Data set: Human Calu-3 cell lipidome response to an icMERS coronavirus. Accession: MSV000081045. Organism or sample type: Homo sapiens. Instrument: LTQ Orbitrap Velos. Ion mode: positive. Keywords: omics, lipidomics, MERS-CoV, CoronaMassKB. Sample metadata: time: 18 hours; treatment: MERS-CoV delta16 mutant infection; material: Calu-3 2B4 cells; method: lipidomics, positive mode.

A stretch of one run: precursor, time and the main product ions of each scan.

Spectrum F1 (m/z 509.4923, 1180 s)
strong (>30%): 138.041 184.075 191.165 219.211 225.975 254.249 255.251 413.869 421.335 453.748

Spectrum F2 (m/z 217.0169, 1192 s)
strong (>30%): 147.106 155.057 157.035 161.070 173.001 175.119 199.124
medium (5-30%): 129.104 133.074 176.047

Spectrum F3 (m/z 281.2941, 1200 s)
strong (>30%): 246.250 263.243 264.277
medium (5-30%): 245.303
weak (<5%): 137.170 149.137 165.123 179.146 221.222 271.808

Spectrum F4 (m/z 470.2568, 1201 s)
strong (>30%): 217.018
medium (5-30%): 91.968 194.803 210.957 235.238 303.100 316.829 363.875 377.293 431.447

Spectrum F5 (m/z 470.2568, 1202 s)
strong (>30%): 216.953
medium (5-30%): 276.188 452.375 453.406
weak (<5%): 277.149 303.114 329.342 396.045 451.690 461.197

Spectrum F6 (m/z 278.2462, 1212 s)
strong (>30%): 261.221 278.250
medium (5-30%): 243.211
weak (<5%): 95.085 109.102 123.117 137.132 163.146 177.163 233.228

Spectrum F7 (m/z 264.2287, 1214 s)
strong (>30%): 135.072 149.159 245.243 246.227
medium (5-30%): 123.064 151.090 163.105 165.199 175.071 208.233

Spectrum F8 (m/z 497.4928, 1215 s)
strong (>30%): 104.107 184.073
medium (5-30%): 105.110 185.077 441.213 465.236 479.334
weak (<5%): 128.953 242.942 364.020

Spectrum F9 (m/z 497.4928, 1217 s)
strong (>30%): 255.171 479.338
medium (5-30%): 184.030 242.254 243.199 244.254 254.202 256.157 437.258 480.327

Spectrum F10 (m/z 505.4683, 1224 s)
strong (>30%): 184.073
medium (5-30%): 95.085 123.115 124.999 128.953 198.974 446.274 462.258 465.233 487.301

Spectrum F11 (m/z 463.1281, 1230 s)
strong (>30%): 445.424 446.255
medium (5-30%): 255.215 305.163 403.371 405.422 407.248 419.339 420.260 444.454

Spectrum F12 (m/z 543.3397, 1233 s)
strong (>30%): 487.167 525.348
medium (5-30%): 349.320 482.279 483.392 484.584 485.376 501.269 507.081 526.340

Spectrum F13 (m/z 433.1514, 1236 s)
strong (>30%): 335.214 377.139
medium (5-30%): 215.124 223.066 244.998 271.216 279.102 321.043
weak (<5%): 159.045 415.426

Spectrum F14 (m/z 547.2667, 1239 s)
strong (>30%): 487.420 489.438 490.286 491.295 529.421 530.468
medium (5-30%): 220.913 293.161 459.370 528.354

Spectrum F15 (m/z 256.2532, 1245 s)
strong (>30%): 220.192 221.194 238.215 239.212
medium (5-30%): 219.216
weak (<5%): 124.074 129.054 150.181 164.183 171.143

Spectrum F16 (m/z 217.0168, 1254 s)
strong (>30%): 155.097 157.046 173.031 199.119
medium (5-30%): 133.130 147.145 161.191 175.103 175.990 189.093

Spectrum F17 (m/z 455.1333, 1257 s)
strong (>30%): 436.380 437.386
medium (5-30%): 213.156 373.266 375.253 395.342 397.369 399.319 438.406 446.791

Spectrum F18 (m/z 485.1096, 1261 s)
strong (>30%): 104.107 105.110 184.073 485.112
medium (5-30%): 106.110 125.000 185.077 186.078
weak (<5%): 127.004 133.101

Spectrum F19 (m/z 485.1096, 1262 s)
strong (>30%): 103.995 105.030 242.212 243.203
medium (5-30%): 132.977 244.263 424.381 466.486 467.410 468.372

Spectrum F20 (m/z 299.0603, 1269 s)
strong (>30%): 109.101 119.023 199.074 215.142 229.159 267.903 280.301 282.277 283.048

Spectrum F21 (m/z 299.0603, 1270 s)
strong (>30%): 281.231 283.053
medium (5-30%): 199.156 239.292 240.123 241.217 253.221 257.280 280.347 282.195

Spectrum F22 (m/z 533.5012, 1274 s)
strong (>30%): 254.163 280.180
medium (5-30%): 263.171 473.287 515.307
weak (<5%): 245.240 254.786 474.323 489.362 516.457

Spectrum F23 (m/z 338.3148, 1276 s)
strong (>30%): 212.008 226.045 240.099 282.241 296.262 303.362 320.300 321.304
medium (5-30%): 268.177 278.291

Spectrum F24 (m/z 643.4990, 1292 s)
strong (>30%): 531.376 643.500
medium (5-30%): 445.316 557.439
weak (<5%): 377.253 378.261 475.313 489.378 501.377 582.203

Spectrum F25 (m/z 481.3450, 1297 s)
strong (>30%): 481.348
medium (5-30%): 104.107
weak (<5%): 105.110 181.026 184.073 240.099 409.291 421.327

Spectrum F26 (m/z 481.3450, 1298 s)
strong (>30%): 421.209 481.347
medium (5-30%): 103.974 167.874 463.331
weak (<5%): 180.929 240.075 341.236 409.416 464.306

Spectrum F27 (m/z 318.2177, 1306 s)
strong (>30%): 318.216
weak (<5%): 95.085 135.116 149.061 150.857 182.810 191.107 300.291 301.254 316.195

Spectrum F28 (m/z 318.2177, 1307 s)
strong (>30%): 300.191 301.231
medium (5-30%): 133.107 191.094 192.088 206.145 258.151 261.023 276.154 283.223

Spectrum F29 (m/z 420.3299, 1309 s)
strong (>30%): 171.080 266.248 403.240
weak (<5%): 401.276

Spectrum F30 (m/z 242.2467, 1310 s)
strong (>30%): 88.085 200.248 224.168 225.253
medium (5-30%): 102.131 116.083 182.184 186.088 196.146 206.240

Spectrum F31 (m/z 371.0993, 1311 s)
strong (>30%): 195.036 266.999 285.009 355.069
medium (5-30%): 116.968 149.045 268.949 281.050 299.061 310.996

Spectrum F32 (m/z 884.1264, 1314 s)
strong (>30%): 510.163
medium (5-30%): 340.008 528.235 867.170
weak (<5%): 482.203 530.441 796.903 797.684 826.306 866.270

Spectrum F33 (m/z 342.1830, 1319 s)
strong (>30%): 324.375
medium (5-30%): 246.177 283.280 299.356 313.309 325.373
weak (<5%): 282.191 300.250 314.368 327.220

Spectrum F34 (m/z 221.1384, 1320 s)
strong (>30%): 95.015 109.041 123.134 203.137
medium (5-30%): 80.984 121.100 137.047 151.113 165.120 179.175

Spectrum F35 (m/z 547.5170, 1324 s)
strong (>30%): 268.256 280.239
medium (5-30%): 245.182 263.214
weak (<5%): 233.240 251.233 281.053 529.520 530.481

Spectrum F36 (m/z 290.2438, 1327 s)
strong (>30%): 272.239 273.166
medium (5-30%): 169.059 177.101 191.128 192.201 220.204 227.161 230.169 271.210

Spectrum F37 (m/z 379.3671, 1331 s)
strong (>30%): 287.200 361.285
medium (5-30%): 189.153 203.091 259.231 269.141 305.255 307.312 319.232 362.352

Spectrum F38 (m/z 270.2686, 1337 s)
strong (>30%): 235.197 252.190 253.226
medium (5-30%): 233.196 234.177
weak (<5%): 157.090 164.095 165.091 185.175 200.233

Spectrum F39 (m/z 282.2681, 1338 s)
strong (>30%): 246.189 247.211 264.225 265.216
medium (5-30%): 245.182 263.320
weak (<5%): 157.057 164.080 185.094 222.199

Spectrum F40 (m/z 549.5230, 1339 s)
strong (>30%): 269.208 280.199 281.183 282.196
medium (5-30%): 263.115 264.182 268.168 270.218 489.288 531.414

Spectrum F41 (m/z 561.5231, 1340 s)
strong (>30%): 280.203 281.181 282.188
medium (5-30%): 246.193 263.191 264.234 265.169 501.419 543.390 544.434

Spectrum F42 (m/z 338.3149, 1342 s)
strong (>30%): 320.272 321.362
medium (5-30%): 212.086 226.142 240.271 242.146 268.276 282.326 296.331 303.345

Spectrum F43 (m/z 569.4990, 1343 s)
strong (>30%): 509.348 551.332 552.340
medium (5-30%): 289.843 302.249 465.362 483.416 495.359 511.590 553.357

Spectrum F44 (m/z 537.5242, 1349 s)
strong (>30%): 184.073 304.903 322.914 419.851 478.864
medium (5-30%): 128.953 263.902 281.050 282.052 360.838

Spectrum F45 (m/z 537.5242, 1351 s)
strong (>30%): 268.231 269.233 270.243
medium (5-30%): 519.379 520.309
weak (<5%): 234.294 251.249 252.214 253.268 477.355

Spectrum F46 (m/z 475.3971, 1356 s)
strong (>30%): 363.257
medium (5-30%): 209.055 321.269 403.361 460.377
weak (<5%): 322.318 364.265 419.277 457.386 461.335

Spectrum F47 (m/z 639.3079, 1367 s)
strong (>30%): 527.185 583.247
medium (5-30%): 393.086 394.089 395.090 526.183 582.245 639.311
weak (<5%): 337.023 338.027

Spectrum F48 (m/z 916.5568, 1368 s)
strong (>30%): 393.086 525.178 581.241
medium (5-30%): 147.117 337.023 469.116 637.307
weak (<5%): 239.047 650.224 786.360

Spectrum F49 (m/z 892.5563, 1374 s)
strong (>30%): 581.242 637.304
medium (5-30%): 256.263 393.086 525.179
weak (<5%): 337.024 469.119

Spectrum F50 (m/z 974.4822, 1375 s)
strong (>30%): 637.324
medium (5-30%): 352.276 636.458 654.354 656.110 656.911 659.454 852.256 956.835 974.476

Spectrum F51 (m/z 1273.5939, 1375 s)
strong (>30%): 581.242
medium (5-30%): 393.085 525.180 637.305
weak (<5%): 302.121 337.021 410.005 469.118 529.125 1077.228

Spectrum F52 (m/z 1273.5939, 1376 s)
strong (>30%): 581.340 637.371
medium (5-30%): 525.279
weak (<5%): 469.162

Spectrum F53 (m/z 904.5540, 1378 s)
strong (>30%): 581.242 637.304
medium (5-30%): 393.086 525.179
weak (<5%): 233.226 268.263 337.024 469.118

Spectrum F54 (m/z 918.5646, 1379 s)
strong (>30%): 581.242 582.245 583.247 639.311
medium (5-30%): 393.086 525.179 526.183 527.185 637.304 638.308

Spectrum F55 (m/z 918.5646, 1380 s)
strong (>30%): 637.452 638.425 639.340
medium (5-30%): 280.215
weak (<5%): 263.208 281.215 282.225 582.332 583.298 639.970

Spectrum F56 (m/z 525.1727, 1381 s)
strong (>30%): 239.047 469.118
medium (5-30%): 141.070 159.081 227.047 283.110 337.025 393.088 413.056 470.122

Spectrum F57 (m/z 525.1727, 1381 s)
strong (>30%): 239.855 413.868 468.962
medium (5-30%): 227.848 296.021 337.937
weak (<5%): 142.070 284.104 393.860 412.966

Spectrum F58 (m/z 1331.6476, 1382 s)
strong (>30%): 1013.256
medium (5-30%): 659.349 676.358 695.466 731.935 931.685 1068.563 1295.638 1296.739 1310.058

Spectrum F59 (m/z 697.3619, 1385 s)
strong (>30%): 581.241
medium (5-30%): 393.085 525.178 637.303 659.289
weak (<5%): 121.008 432.519 469.112 570.413 582.262

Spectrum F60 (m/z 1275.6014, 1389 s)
strong (>30%): 582.323 637.401 638.394 639.396
medium (5-30%): 525.269 526.258 581.328 583.359
weak (<5%): 469.190 527.242
